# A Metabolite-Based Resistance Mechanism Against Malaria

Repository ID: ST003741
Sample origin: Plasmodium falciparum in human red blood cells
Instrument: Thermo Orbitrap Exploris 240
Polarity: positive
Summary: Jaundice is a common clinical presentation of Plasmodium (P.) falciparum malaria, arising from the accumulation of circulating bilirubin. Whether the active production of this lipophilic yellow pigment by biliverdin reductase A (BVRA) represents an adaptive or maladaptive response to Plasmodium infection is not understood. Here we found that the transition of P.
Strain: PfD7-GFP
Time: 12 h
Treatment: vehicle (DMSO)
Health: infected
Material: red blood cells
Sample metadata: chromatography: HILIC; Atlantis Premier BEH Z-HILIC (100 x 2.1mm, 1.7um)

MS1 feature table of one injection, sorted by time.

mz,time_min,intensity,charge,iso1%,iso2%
846.8300,16.47,3.6e5,-,-,-
797.7890,16.47,3.6e5,-,-,-
888.9974,16.47,3.6e5,-,-,-
845.9963,16.47,2.7e5,-,-,-
838.4980,16.47,2.5e5,-,-,-
845.7170,16.47,2.1e5,-,-,-
848.2179,16.47,1.7e5,-,-,-
885.6310,16.47,1.5e5,-,-,-
837.7757,16.47,1.4e5,-,-,-
885.9969,16.47,1.2e5,-,-,-
794.2084,16.49,3.5e5,-,-,-
805.7921,16.49,2.7e5,-,-,-
754.8480,16.49,2.1e5,-,-,-
793.2068,16.49,1.6e5,-,-,-
813.3207,16.49,1.4e5,-,-,-
838.1077,16.51,4.3e5,-,-,-
805.5815,16.51,2.8e5,-,-,-
760.0973,16.51,2.3e5,-,-,-
887.4667,16.51,2.2e5,-,-,-
723.4298,16.51,1.8e5,-,-,-
795.1567,16.51,1.8e5,-,-,-
801.2580,16.51,1.8e5,-,-,-
757.9505,16.51,1.5e5,-,-,-
892.5272,16.51,1.4e5,-,-,-
794.6825,16.52,4.2e5,-,-,-
838.0516,16.52,3.5e5,-,-,-
796.5781,16.52,3.4e5,-,-,-
845.5500,16.52,2.8e5,1,74,-
723.3828,16.52,2.2e5,-,-,-
60.0442,16.52,1.5e5,-,-,-
837.2186,16.54,4.1e5,-,-,-
805.4758,16.54,3.2e5,-,-,-
757.7008,16.54,3.1e5,-,-,-
837.8305,16.54,2.7e5,-,-,-
893.7584,16.54,2.6e5,-,-,-
848.1626,16.54,2.6e5,-,-,-
896.6419,16.54,2.4e5,-,-,-
721.5254,16.54,2.3e5,-,-,-
803.6793,16.54,1.4e5,-,-,-
759.6008,16.55,4.6e5,-,-,-
889.5269,16.55,3.8e5,-,-,-
795.2102,16.55,2.5e5,-,-,-
802.5234,16.55,2.4e5,-,-,-
888.7024,16.55,2.0e5,-,-,-
847.1062,16.55,1.9e5,-,-,-
885.7985,16.55,1.5e5,-,-,-
847.3841,16.55,1.5e5,-,-,-
805.8455,16.55,1.4e5,-,-,-
756.2989,16.57,4.4e5,-,-,-
756.5987,16.57,2.8e5,-,-,-
798.8927,16.57,2.5e5,-,-,-
779.6999,16.57,2.4e5,-,-,-
896.7585,16.57,2.4e5,-,-,-
722.3339,16.57,2.4e5,-,-,-
889.1143,16.57,2.2e5,-,-,-
803.2607,16.57,2.0e5,-,-,-
836.2749,16.57,2.0e5,-,-,-
765.4013,16.57,1.9e5,-,-,-
794.9973,16.57,1.7e5,-,-,-
896.2904,16.58,2.4e5,-,-,-
721.0487,16.58,2.3e5,-,-,-
757.8001,16.58,1.6e5,-,-,-
756.6499,16.58,1.6e5,-,-,-
102.1274,16.58,1.5e5,-,-,-
802.3134,16.58,1.4e5,-,-,-
797.5789,16.60,4.7e5,-,-,-
889.4683,16.60,2.4e5,-,-,-
888.5259,16.60,2.1e5,-,-,-
760.1975,16.60,1.6e5,-,-,-
794.6283,16.61,3.9e5,-,-,-
858.2265,16.61,3.4e5,-,-,-
885.5209,16.61,2.1e5,-,-,-
845.6621,16.61,2.0e5,-,-,-
760.4478,16.61,1.6e5,-,-,-
759.5503,16.63,5.3e5,-,-,-
800.6290,16.63,4.8e5,-,-,-
797.7365,16.63,4.6e5,-,-,-
840.8876,16.63,4.6e5,-,-,-
850.3350,16.63,4.1e5,-,-,-
758.6500,16.63,4.0e5,-,-,-
794.0507,16.63,4.0e5,-,-,-
889.9985,16.63,3.5e5,-,-,-
839.1088,16.63,3.3e5,-,-,-
760.3485,16.63,2.9e5,-,-,-
779.6084,16.63,2.9e5,-,-,-
802.6277,16.63,2.7e5,-,-,-
836.3289,16.63,1.7e5,-,-,-
895.9359,16.63,1.5e5,-,-,-
891.7034,16.64,5.1e5,-,-,-
796.3676,16.64,4.7e5,-,-,-
838.2177,16.64,4.5e5,-,-,-
800.3663,16.64,3.3e5,-,-,-
887.1731,16.64,2.5e5,-,-,-
837.1080,16.64,1.8e5,-,-,-
798.6319,16.66,4.8e5,-,-,-
844.7192,16.66,4.3e5,-,-,-
844.1637,16.66,4.1e5,-,-,-
893.6437,16.66,3.8e5,-,-,-
848.9396,16.66,3.3e5,-,-,-
802.8913,16.66,3.3e5,-,-,-
